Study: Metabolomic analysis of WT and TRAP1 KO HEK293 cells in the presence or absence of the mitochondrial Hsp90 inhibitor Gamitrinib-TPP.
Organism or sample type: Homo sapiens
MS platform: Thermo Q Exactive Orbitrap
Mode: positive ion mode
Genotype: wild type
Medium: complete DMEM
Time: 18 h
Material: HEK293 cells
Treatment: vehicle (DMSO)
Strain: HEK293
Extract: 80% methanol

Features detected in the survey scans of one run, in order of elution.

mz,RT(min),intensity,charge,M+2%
152.071,0.10,3.8e4,-,-
181.015,0.16,3.0e4,-,-
115.123,0.32,4.8e4,-,-
152.071,0.45,3.8e4,-,-
152.071,0.61,3.7e4,-,-
152.071,1.12,3.8e4,-,-
242.223,1.16,5.1e4,-,-
114.128,1.41,3.5e4,-,-
168.946,1.68,2.2e4,-,-
153.052,1.74,1.8e4,-,-
222.005,1.83,2.0e4,-,-
112.062,1.90,1.3e5,-,-
766.562,1.92,5.1e4,-,-
638.337,1.94,1.3e5,1,-
654.332,1.94,7.1e4,1,-
758.221,1.94,4.1e4,1,-
621.310,1.94,3.7e4,1,-
75.100,1.94,3.1e4,-,-
934.641,1.94,3.1e4,1,-
577.520,1.94,1.9e4,-,-
663.453,1.96,2.3e5,1,16
548.301,1.96,1.2e5,1,-
531.274,1.96,7.5e4,1,-
684.203,1.96,4.4e4,1,-
685.436,1.96,3.5e4,-,-
688.448,1.96,3.0e4,-,-
721.507,1.96,2.1e4,-,-
600.395,1.98,1.8e5,1,-
452.322,1.98,6.7e4,-,-
614.411,1.98,6.0e4,-,-
576.410,1.98,5.7e4,-,-
658.437,1.98,5.4e4,-,-
420.332,1.98,4.4e4,-,-
702.463,1.98,3.1e4,-,-
336.311,1.98,2.5e4,-,-
570.384,1.98,2.4e4,-,-
554.176,1.98,2.4e4,-,-
380.337,1.98,2.4e4,-,-
350.327,1.98,2.2e4,-,-
660.577,1.98,2.1e4,-,-
